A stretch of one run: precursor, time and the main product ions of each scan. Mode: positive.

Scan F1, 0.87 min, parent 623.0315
* 287.9346 38
* 289.9288 65
* 331.9435 69
* 351.9508 71
* 393.9637 155
* 413.9683 80
* 415.9653 113
* 455.9839 105
* 457.9763 66
* 475.9914 169
* 477.9856 291
* 540.0040 802
* 541.0076 102
* 558.0155 283
* 559.0248 39
* 623.0306 999

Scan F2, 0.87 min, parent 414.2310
* 95.0341 239
* 110.0470 213
* 146.0385 85
* 149.0738 140
* 156.0564 509
* 166.0405 88
* 166.1026 149
* 184.1144 382
* 188.0529 210
* 189.0559 97
* 249.1454 999
* 250.1487 209
* 276.1610 156
* 279.1585 298
* 311.1848 643
* 312.1904 166
* 322.1657 102
* 338.2362 85
* 339.1907 88
* 365.1743 130
* 370.2620 217
* 382.2002 346

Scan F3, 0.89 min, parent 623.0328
* 188.0529 53
* 289.9318 56
* 309.9424 40
* 331.9453 103
* 351.9539 75
* 353.9467 41
* 391.9690 42
* 393.9635 178
* 395.9565 55
* 413.9714 116
* 415.9679 122
* 455.9837 165
* 457.9788 58
* 475.9914 205
* 477.9854 356
* 540.0034 912
* 541.0065 119
* 558.0154 267
* 623.0311 999

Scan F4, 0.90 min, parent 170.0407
* 70.0362 16
* 84.9304 18
* 89.0126 49
* 115.0303 999
* 116.0304 97
* 139.0242 16
* 140.0276 81
* 141.0336 47
* 142.0432 312
* 143.0453 22
* 170.0407 538

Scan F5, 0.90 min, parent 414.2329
* 95.0341 203
* 110.0457 216
* 146.0408 115
* 149.0737 135
* 156.0561 357
* 166.1026 152
* 184.1131 174
* 188.0522 295
* 189.0565 181
* 190.0579 98
* 237.1458 104
* 249.1459 999
* 250.1482 200
* 276.1578 151
* 279.1581 371
* 311.1857 833
* 312.1881 268
* 322.1644 130
* 338.2343 141
* 365.1720 100
* 370.2610 348
* 382.1984 215

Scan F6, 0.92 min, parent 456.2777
* 95.0339 280
* 146.0373 55
* 149.0746 55
* 154.1129 263
* 166.1027 141
* 184.1147 422
* 188.0529 211
* 198.1047 57
* 227.1230 96
* 249.1471 105
* 261.1447 142
* 278.1734 456
* 279.1788 108
* 321.1829 359
* 322.1825 65
* 337.2498 999
* 338.2539 159
* 353.2105 128
* 380.2580 761
* 381.2548 293
* 382.2457 50
* 412.2833 170

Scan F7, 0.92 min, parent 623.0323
* 289.9303 40
* 331.9471 43
* 351.9503 70
* 393.9635 139
* 395.9593 38
* 413.9724 96
* 415.9673 80
* 455.9810 128
* 457.9778 64
* 475.9918 160
* 477.9854 296
* 478.9847 43
* 540.0040 772
* 541.0084 74
* 558.0164 251
* 623.0323 999

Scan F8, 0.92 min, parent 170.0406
* 115.0302 999
* 116.0303 97
* 118.0419 21
* 130.0398 12
* 140.0275 44
* 141.0355 54
* 142.0427 182
* 143.0454 36
* 170.0403 345

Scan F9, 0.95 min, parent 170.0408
* 84.9317 17
* 89.0116 26
* 115.0299 999
* 116.0290 80
* 134.0343 13
* 140.0270 38
* 141.0361 82
* 142.0430 287
* 143.0464 28
* 155.0365 14
* 170.0405 377

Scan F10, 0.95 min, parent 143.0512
* 65.0083 30
* 77.0104 31
* 89.0119 109
* 90.0193 75
* 91.0274 359
* 92.0311 10
* 102.0211 25
* 103.0258 28
* 104.0231 17
* 114.0207 33
* 115.0297 999
* 116.0323 155
* 117.0341 450
* 118.0412 128
* 126.0247 11
* 127.0319 113
* 128.0271 109
* 129.0219 39
* 134.0387 21
* 140.0275 44
* 141.0354 55
* 143.0506 848

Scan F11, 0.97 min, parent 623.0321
* 287.9357 46
* 331.9450 86
* 351.9551 52
* 393.9621 160
* 395.9638 41
* 413.9706 101
* 415.9665 78
* 455.9821 150
* 457.9761 55
* 475.9886 149
* 477.9858 317
* 478.9871 38
* 540.0034 832
* 541.0063 89
* 558.0163 218
* 623.0321 999

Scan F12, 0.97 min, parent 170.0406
* 84.9318 16
* 89.0115 37
* 115.0302 999
* 116.0317 93
* 117.0358 13
* 140.0272 55
* 141.0338 35
* 142.0426 253
* 143.0447 26
* 170.0401 304

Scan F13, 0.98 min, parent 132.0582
* 77.0099 175
* 89.0127 63
* 90.0211 156
* 95.0223 65
* 103.0295 178
* 105.0201 53
* 105.0451 119
* 115.0299 418
* 116.0354 59
* 117.0333 999
* 118.0370 80
* 130.0411 698
* 132.0578 353

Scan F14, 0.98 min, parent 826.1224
* 146.0397 13
* 159.0710 10
* 188.0524 333
* 189.0553 49
* 205.0800 189
* 206.0828 34
* 227.0618 13
* 540.0022 16
* 622.0278 999
* 623.0306 166
* 624.0369 18

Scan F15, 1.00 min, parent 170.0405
* 84.9327 17
* 89.0112 27
* 115.0295 999
* 116.0304 90
* 132.0585 16
* 140.0284 22
* 141.0358 82
* 142.0428 298
* 143.0463 25
* 170.0405 499

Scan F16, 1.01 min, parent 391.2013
* 116.0468 112
* 132.0591 60
* 144.0572 57
* 146.0385 149
* 159.0728 49
* 164.0870 118
* 188.0529 500
* 189.0587 89
* 194.1002 67
* 205.0780 93
* 212.1122 195
* 216.1077 55
* 229.1395 66
* 230.1234 999
* 231.1258 151
* 242.0866 48
* 248.1332 45
* 307.1559 296
* 308.1561 69
* 355.1780 332
* 356.1767 49
* 373.1888 58

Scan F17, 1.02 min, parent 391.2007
* 116.0468 148
* 128.0824 48
* 146.0394 130
* 154.0680 46
* 164.0880 136
* 188.0517 465
* 189.0523 45
* 198.0953 53
* 205.0807 87
* 212.1105 213
* 213.1169 59
* 216.1060 45
* 229.1402 83
* 230.1238 999
* 231.1273 130
* 242.0897 54
* 248.1336 158
* 307.1550 236
* 308.1586 74
* 355.1758 197
* 356.1819 64
* 373.1879 75

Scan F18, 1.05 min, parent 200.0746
* 82.0379 520
* 83.0215 58
* 84.0539 263
* 93.0281 44
* 95.0343 254
* 108.0548 83
* 111.0298 67
* 118.0408 64
* 121.0164 101
* 121.0527 60
* 126.0679 999
* 127.0692 64
* 132.0585 67
* 139.0296 155
* 144.0618 50
* 154.0654 581
* 176.9597 57

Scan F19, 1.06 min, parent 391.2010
* 116.0448 83
* 144.0575 53
* 146.0385 58
* 164.0883 129
* 170.0635 50
* 188.0533 183
* 194.0991 56
* 196.1150 57
* 205.0794 48
* 212.1130 123
* 216.1066 57
* 229.1396 71
* 230.1231 999
* 231.1256 128
* 248.1352 64
* 307.1539 254
* 308.1582 70
* 309.1674 94
* 337.1642 55
* 355.1795 216
* 356.1807 37
* 373.1905 85

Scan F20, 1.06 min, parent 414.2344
* 95.0341 505
* 110.0474 171
* 136.0411 104
* 146.0377 106
* 156.0569 411
* 184.1151 319
* 188.0523 122
* 237.1437 123
* 249.1467 999
* 250.1464 226
* 276.1585 150
* 279.1575 416
* 311.1873 673
* 312.1911 143
* 322.1666 239
* 338.2362 142
* 339.2385 90
* 365.1750 133
* 366.1776 95
* 370.2611 342
* 371.2639 90
* 382.2009 207

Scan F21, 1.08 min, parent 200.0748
* 80.0214 43
* 82.0371 403
* 83.0403 40
* 84.0544 120
* 91.0243 44
* 93.0176 45
* 95.0342 97
* 95.0611 33
* 97.0147 54
* 106.0410 41
* 118.0464 36
* 121.0151 228
* 126.0682 999
* 127.0715 46
* 137.0719 44
* 139.0316 67
* 143.0529 37
* 144.0583 42
* 154.0647 545
* 155.0693 58
* 176.9614 47

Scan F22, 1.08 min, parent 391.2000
* 116.0434 77
* 128.0856 45
* 140.0834 30
* 146.0388 33
* 150.0701 43
* 164.0870 111
* 182.1015 32
* 188.0526 147
* 194.0986 38
* 212.1114 180
* 216.1074 48
* 229.1414 51
* 230.1236 999
* 231.1263 121
* 242.0874 84
* 248.1334 75
* 307.1541 355
* 308.1558 76
* 309.1685 70
* 337.1684 50
* 355.1779 255
* 373.1902 40

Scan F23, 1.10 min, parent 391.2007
* 98.0707 55
* 116.0459 119
* 128.0807 42
* 150.0697 41
* 164.0873 114
* 165.0883 33
* 170.0636 45
* 184.0801 34
* 188.0552 40
* 194.0992 52
* 212.1121 135
* 229.1348 33
* 230.1232 999
* 231.1253 95
* 242.0875 48
* 248.1350 42
* 307.1547 314
* 308.1561 57
* 309.1675 67
* 337.1654 80
* 355.1763 279
* 373.1866 74

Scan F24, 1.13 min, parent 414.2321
* 95.0312 96
* 110.0477 167
* 136.0389 82
* 149.0743 110
* 156.0557 567
* 166.1009 200
* 184.1146 226
* 249.1456 999
* 250.1496 156
* 276.1571 193
* 279.1576 466
* 305.1351 106
* 311.1862 617
* 312.1859 156
* 322.1680 236
* 338.2395 127
* 339.1957 128
* 365.1757 102
* 370.2629 275
* 371.2653 86
* 382.2008 386
* 383.2090 101

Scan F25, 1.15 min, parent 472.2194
* 127.0085 51
* 143.0957 46
* 170.1099 35
* 184.0723 140
* 185.0778 170
* 202.0816 35
* 247.1228 46
* 291.1023 71
* 308.1375 55
* 309.1167 999
* 310.1191 181
* 311.1114 79
* 325.1125 59
* 335.0951 70
* 352.1213 72
* 353.1072 62
* 367.2036 55
* 368.1914 648
* 369.1937 167
* 410.2146 51
* 412.1844 197
* 414.1808 41

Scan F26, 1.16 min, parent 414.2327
* 95.0338 318
* 110.0470 206
* 113.0479 118
* 149.0737 122
* 156.0559 550
* 166.1030 120
* 184.1154 333
* 185.1195 120
* 237.1451 179
* 249.1461 999
* 250.1475 155
* 276.1570 212
* 279.1595 347
* 280.1584 95
* 311.1858 817
* 312.1876 162
* 322.1640 177
* 338.2359 241
* 365.1691 166
* 370.2605 281
* 382.1999 376
* 414.2299 97

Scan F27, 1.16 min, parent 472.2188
* 147.0564 43
* 184.0707 91
* 185.0783 43
* 186.0943 58
* 228.1021 49
* 291.0994 107
* 307.1036 41
* 308.1288 73
* 309.1164 999
* 310.1147 175
* 352.1222 45
* 353.1085 99
* 367.2063 61
* 368.1898 614
* 369.1975 157
* 370.1875 57
* 410.2177 104
* 412.1847 203
* 413.1871 57
* 414.1845 46
* 428.2328 38
* 454.2101 38

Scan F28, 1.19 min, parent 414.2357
* 95.0348 306
* 110.0464 407
* 149.0754 164
* 156.0557 537
* 166.1024 110
* 184.1146 209
* 231.1341 120
* 237.1428 157
* 249.1447 960
* 250.1487 175
* 276.1572 172
* 279.1578 312
* 280.1606 79
* 287.1308 93
* 311.1851 999
* 312.1855 151
* 322.1653 171
* 338.2346 210
* 339.1913 184
* 365.1746 150
* 370.2617 386
* 382.2016 208

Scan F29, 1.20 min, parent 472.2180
* 124.9926 56
* 143.0975 50
* 147.0524 46
* 184.1108 41
* 185.0786 116
* 228.1042 61
* 291.1053 117
* 308.1284 49
* 309.1151 999
* 310.1161 178
* 311.1149 53
* 351.1436 47
* 352.1238 57
* 353.1154 89
* 367.2071 53
* 368.1924 775
* 369.1985 206
* 410.2135 169
* 411.2086 60
* 412.1889 217
* 413.1845 81
* 428.2284 55

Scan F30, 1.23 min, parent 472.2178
* 127.0066 89
* 156.0609 46
* 184.0712 122
* 185.0797 123
* 198.0716 45
* 291.1039 105
* 307.0962 43
* 308.1314 100
* 309.1156 999
* 310.1179 213
* 311.1107 120
* 325.1243 51
* 335.0958 78
* 353.1068 64
* 368.1907 816
* 369.1956 260
* 370.1876 58
* 410.2154 88
* 411.2093 47
* 412.1815 196
* 413.1817 70
* 428.2294 46

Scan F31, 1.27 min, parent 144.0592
* 77.0123 103
* 84.9327 63
* 91.0282 539
* 103.0297 87
* 103.9850 63
* 115.0303 966
* 116.0351 274
* 117.0338 883
* 118.0398 218
* 127.0315 318
* 128.0258 226
* 129.0363 78
* 142.0434 196
* 144.0586 999

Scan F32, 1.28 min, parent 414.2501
* 95.0343 316
* 110.0462 78
* 136.0385 105
* 149.0739 67
* 156.0566 213
* 166.0994 71
* 184.1150 205
* 199.0877 73
* 237.1474 76
* 249.1445 471
* 276.1572 110
* 279.1573 500
* 293.1749 66
* 309.1125 95
* 311.1841 999
* 312.1889 182
* 322.1678 74
* 338.2322 128
* 339.1899 79
* 365.1686 88
* 370.2618 353
* 371.2675 71

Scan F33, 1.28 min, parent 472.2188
* 110.0435 54
* 127.0064 63
* 184.0721 101
* 185.0769 94
* 186.0831 50
* 259.0587 48
* 291.1040 162
* 308.1290 68
* 309.1159 999
* 310.1200 141
* 311.1096 72
* 325.1099 168
* 335.1000 57
* 352.1218 90
* 367.2009 72
* 368.1914 846
* 369.1964 262
* 370.1920 52
* 410.2151 165
* 412.1827 361
* 413.1891 64
* 414.1853 54

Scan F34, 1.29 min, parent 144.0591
* 62.9539 59
* 77.0116 50
* 89.0111 63
* 90.0189 77
* 91.0271 247
* 103.0296 133
* 115.0303 466
* 116.0347 100
* 117.0355 371
* 118.0401 80
* 127.0311 236
* 128.0275 140
* 142.0426 142
* 144.0583 999

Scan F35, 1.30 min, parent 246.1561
* 79.0261 62
* 85.0011 999
* 86.0036 54
* 95.0582 116
* 119.0609 53
* 123.0581 53
* 140.0863 113
* 144.0796 166
* 158.0401 66
* 159.0705 61
* 160.0186 58
* 166.1015 57
* 184.1132 104
* 187.0773 75

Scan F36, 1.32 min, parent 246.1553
* 84.0540 88
* 85.0010 999
* 95.0285 51
* 144.0793 101
* 147.0225 51
* 158.0415 106
* 163.0152 55
* 187.0772 68

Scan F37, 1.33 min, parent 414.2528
* 95.0350 264
* 96.0384 76
* 113.0463 55
* 136.0413 66
* 150.0662 50
* 158.0954 64
* 171.0940 55
* 217.0764 43
* 237.1443 75
* 249.1466 70
* 261.1465 102
* 279.1583 650
* 280.1609 156
* 297.0626 47
* 309.1158 54
* 311.1854 999
* 312.1881 216
* 327.1757 51
* 338.2333 252
* 353.2121 49
* 370.2600 381
* 371.2707 45

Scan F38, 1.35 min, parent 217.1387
* 71.0565 38
* 77.0094 17
* 83.0306 24
* 84.0171 999
* 85.0013 68
* 85.0182 30
* 88.0848 56
* 102.0286 72
* 112.0120 16
* 126.0673 26
* 130.0268 516
* 130.9761 20
* 131.0305 32
* 143.0509 36
* 144.0596 308
* 145.0620 49
* 146.0403 22
* 148.9929 16
* 153.1151 19
* 154.0635 35
* 171.1274 64
* 200.1108 415

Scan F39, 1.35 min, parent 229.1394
* 70.0362 307
* 72.0529 79
* 79.0265 37
* 86.0688 354
* 87.0691 59
* 105.0421 41
* 110.0437 44
* 116.0463 999
* 117.0468 40
* 121.0161 80
* 125.0481 38
* 127.0093 78
* 133.0530 55
* 134.0617 40
* 139.0286 107
* 142.0420 38
* 145.0555 61
* 153.0446 38
* 166.0503 38
* 166.1102 41
* 198.1068 148
* 217.1186 40

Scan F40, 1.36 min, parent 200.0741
* 68.0204 58
* 79.0249 83
* 82.0370 427
* 83.0367 69
* 84.0173 77
* 84.0520 230
* 85.0012 60
* 91.0267 84
* 93.0173 75
* 95.0343 138
* 97.0127 70
* 97.0502 54
* 121.0155 156
* 126.0686 999
* 130.0270 377
* 136.0526 60
* 154.0655 671
* 155.0672 102
* 176.9614 94

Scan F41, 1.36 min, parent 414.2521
* 86.0692 61
* 95.0338 358
* 111.0307 44
* 121.0801 76
* 136.0393 105
* 149.0740 58
* 155.0656 45
* 158.0989 44
* 162.0195 49
* 228.0662 45
* 237.1506 82
* 279.1570 455
* 280.1651 45
* 281.0849 58
* 293.1716 46
* 311.1282 59
* 311.1838 999
* 312.1923 200
* 327.1878 58
* 338.2329 219
* 370.2608 382
* 371.2690 118

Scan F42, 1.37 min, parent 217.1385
* 71.0572 26
* 83.0324 23
* 84.0171 999
* 85.0015 67
* 85.0209 43
* 88.0852 62
* 94.9865 19
* 95.0226 14
* 102.0304 67
* 112.0156 14
* 126.0706 36
* 127.0079 18
* 128.0250 16
* 130.0269 565
* 131.0312 37
* 142.1024 14
* 143.0547 14
* 144.0590 281
* 145.0659 41
* 171.1311 87
* 200.1109 436
* 201.1131 44

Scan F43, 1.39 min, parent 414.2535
* 95.0339 370
* 96.0380 53
* 121.0759 72
* 127.0085 50
* 136.0356 47
* 144.0570 53
* 158.0976 54
* 162.0206 49
* 185.0826 69
* 237.1460 55
* 244.1382 49
* 261.1470 47
* 279.1580 380
* 293.1739 71
* 309.1131 68
* 310.1223 49
* 311.1856 999
* 312.1850 148
* 327.1802 73
* 338.2363 226
* 370.2607 409
* 371.2690 104

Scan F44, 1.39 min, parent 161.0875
* 65.0104 20
* 91.0267 24
* 103.0298 44
* 115.0293 190
* 116.0347 61
* 117.0446 253
* 118.0489 38
* 127.0321 25
* 128.0413 30
* 129.0334 41
* 130.0390 31
* 143.0515 505
* 144.0592 999
* 145.0444 54
* 145.0634 75
* 155.0392 90
* 156.0376 29

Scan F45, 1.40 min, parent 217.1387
* 71.0560 65
* 83.0318 26
* 84.0170 999
* 85.0015 116
* 85.0194 16
* 88.0844 104
* 94.9873 17
* 102.0300 46
* 112.0138 24
* 117.0499 15
* 126.0669 15
* 130.0271 741
* 131.0286 22
* 143.0512 31
* 144.0592 354
* 145.0614 36
* 154.0646 26
* 155.0379 14
* 170.0401 17
* 171.1302 96
* 200.1100 401
* 201.1144 50

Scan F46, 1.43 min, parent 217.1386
* 71.0564 38
* 83.0328 40
* 84.0168 999
* 85.0015 82
* 85.0192 41
* 86.0332 22
* 88.0852 114
* 102.0291 87
* 112.0136 23
* 127.0100 17
* 130.0268 576
* 131.0321 28
* 143.0504 34
* 144.0592 324
* 145.0639 29
* 154.1005 12
* 155.0423 17
* 171.0020 12
* 171.1294 62
* 172.1137 17
* 200.1115 401
* 201.1140 31

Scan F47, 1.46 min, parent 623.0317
* 269.9254 36
* 289.9327 48
* 331.9439 104
* 351.9501 74
* 353.9487 45
* 393.9629 180
* 413.9713 91
* 415.9673 122
* 455.9830 135
* 475.9890 176
* 477.9853 305
* 478.9793 41
* 540.0035 758
* 541.0040 93
* 558.0157 262
* 623.0311 999

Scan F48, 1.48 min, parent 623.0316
* 269.9266 45
* 289.9313 50
* 291.9259 39
* 331.9437 79
* 351.9510 66
* 353.9503 40
* 393.9633 159
* 413.9700 122
* 415.9661 119
* 455.9840 118
* 457.9806 50
* 475.9898 180
* 477.9859 306
* 540.0046 764
* 541.0063 77
* 558.0150 302
* 623.0317 999

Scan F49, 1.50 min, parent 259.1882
* 70.0366 140
* 82.0379 70
* 84.0176 107
* 84.0536 136
* 95.0609 59
* 100.0488 293
* 114.0294 77
* 116.0474 395
* 127.0645 101
* 128.0483 999
* 130.0443 108
* 130.9781 117
* 148.9874 181
* 150.0323 78
* 154.0441 64
* 154.1017 124
* 165.0584 137
* 170.0407 59
* 181.0129 423
* 188.0506 59
* 193.0289 86
* 226.0132 475

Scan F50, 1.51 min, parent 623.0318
* 289.9301 63
* 291.9284 41
* 329.9485 41
* 331.9430 84
* 351.9506 89
* 391.9688 36
* 393.9637 209
* 395.9583 45
* 413.9697 109
* 415.9651 107
* 455.9829 144
* 457.9771 52
* 475.9899 216
* 477.9847 320
* 540.0040 978
* 541.0066 78
* 558.0142 272
* 623.0326 999

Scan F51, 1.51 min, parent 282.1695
* 82.0258 89
* 83.0332 133
* 95.0341 369
* 99.0537 126
* 109.0503 416
* 110.0476 380
* 112.0626 82
* 122.0476 89
* 124.0629 265
* 127.0880 136
* 137.0480 142
* 152.0722 456
* 156.0560 213
* 165.0831 647
* 166.0862 227
* 179.0979 115
* 209.1489 98
* 221.1490 165
* 237.1446 241
* 238.1752 644
* 239.1819 118
* 282.1676 999

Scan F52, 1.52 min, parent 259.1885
* 70.0358 324
* 71.0195 51
* 84.0541 115
* 91.0271 54
* 100.0497 309
* 102.0274 57
* 110.0464 50
* 116.0453 190
* 120.0586 86
* 124.9765 59
* 128.0475 999
* 129.0526 91
* 130.9788 55
* 133.0123 73
* 148.9884 150
* 153.0815 56
* 170.0372 107
* 171.0430 50
* 181.0142 227
* 188.0557 71
* 193.0316 82
* 226.0143 431

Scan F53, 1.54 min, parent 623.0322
* 289.9312 73
* 331.9425 109
* 351.9512 62
* 353.9458 46
* 393.9634 159
* 413.9706 117
* 415.9651 102
* 455.9828 184
* 457.9793 54
* 475.9892 189
* 477.9849 355
* 478.9832 51
* 540.0040 896
* 541.0068 108
* 558.0155 286
* 623.0314 999

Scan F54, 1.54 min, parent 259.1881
* 70.0358 494
* 71.0394 69
* 82.0373 88
* 84.0539 209
* 85.0000 111
* 100.0499 414
* 105.0213 70
* 110.0449 98
* 116.0461 557
* 124.9772 99
* 127.0637 89
* 128.0480 999
* 129.0518 117
* 130.9792 105
* 148.9841 210
* 170.0433 140
* 181.0123 476
* 182.0183 100
* 196.1528 80
* 226.0134 615
* 227.0198 143
* 241.0394 129

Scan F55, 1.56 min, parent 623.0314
* 289.9323 58
* 331.9431 82
* 351.9518 68
* 353.9463 37
* 393.9638 237
* 395.9608 45
* 413.9703 125
* 415.9663 122
* 455.9831 173
* 457.9754 49
* 475.9900 200
* 477.9857 366
* 540.0038 829
* 541.0059 105
* 558.0167 259
* 623.0323 999

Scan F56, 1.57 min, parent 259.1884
* 70.0361 744
* 82.0385 65
* 84.0533 189
* 85.0049 57
* 100.0493 445
* 103.0282 66
* 114.0283 193
* 116.0458 485
* 127.0637 111
* 128.0476 999
* 130.9791 80
* 144.0513 65
* 145.0763 121
* 146.0407 64
* 148.9893 276
* 150.0345 84
* 165.0596 71
* 166.0593 60
* 181.0122 355
* 188.0517 85
* 226.0145 743
* 241.0445 76

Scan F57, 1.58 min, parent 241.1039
* 82.0380 489
* 86.0706 79
* 110.0478 82
* 125.0838 275
* 126.0332 118
* 128.0472 396
* 129.0514 63
* 129.0819 59
* 134.0751 96
* 136.0533 255
* 149.0731 56
* 152.1221 113
* 153.0823 999
* 154.0849 131
* 155.0637 63
* 158.9825 54
* 162.0422 70
* 167.0177 53
* 179.0977 76
* 181.0137 76
* 199.0898 386
* 226.0082 103

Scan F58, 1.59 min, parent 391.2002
* 86.0698 46
* 98.0716 65
* 116.0463 51
* 128.0839 65
* 138.0334 40
* 150.0708 63
* 164.0872 95
* 184.0749 45
* 194.0994 44
* 212.1123 197
* 214.1275 37
* 216.1073 40
* 229.1378 88
* 230.1237 999
* 231.1268 87
* 242.0852 38
* 307.1541 360
* 308.1536 62
* 337.1681 41
* 355.1764 230
* 356.1815 64
* 373.1884 55

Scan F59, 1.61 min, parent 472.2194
* 124.9948 48
* 127.0079 94
* 185.0778 100
* 202.0858 66
* 228.1057 53
* 291.1039 126
* 308.1292 95
* 309.1160 999
* 310.1205 169
* 325.1143 78
* 335.0940 73
* 352.1282 69
* 353.1093 63
* 364.2536 67
* 368.1915 958
* 369.1930 241
* 370.1949 77
* 410.2191 62
* 411.2286 66
* 412.1861 220
* 426.2491 89
* 428.2255 55

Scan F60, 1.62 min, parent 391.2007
* 116.0470 113
* 126.0689 37
* 128.0832 36
* 150.0682 38
* 164.0881 69
* 170.0611 37
* 170.0983 39
* 194.0995 127
* 212.1106 181
* 213.1214 40
* 229.1399 112
* 230.1236 999
* 231.1286 116
* 242.0923 75
* 248.1362 94
* 307.1537 423
* 308.1569 45
* 309.1671 69
* 337.1716 36
* 355.1783 280
* 356.1769 62
* 373.1844 51

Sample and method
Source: Lycoperdon nigrescens
Instrument: impact HD
Sample: material: mushroom fruiting body tissue; extract: methanol; setting: wild collected, mushroom festival, rural
Study: Mount Pisgah Mushrooms 2019 Samples
Tags: Mushrooms, Mount Pisgah
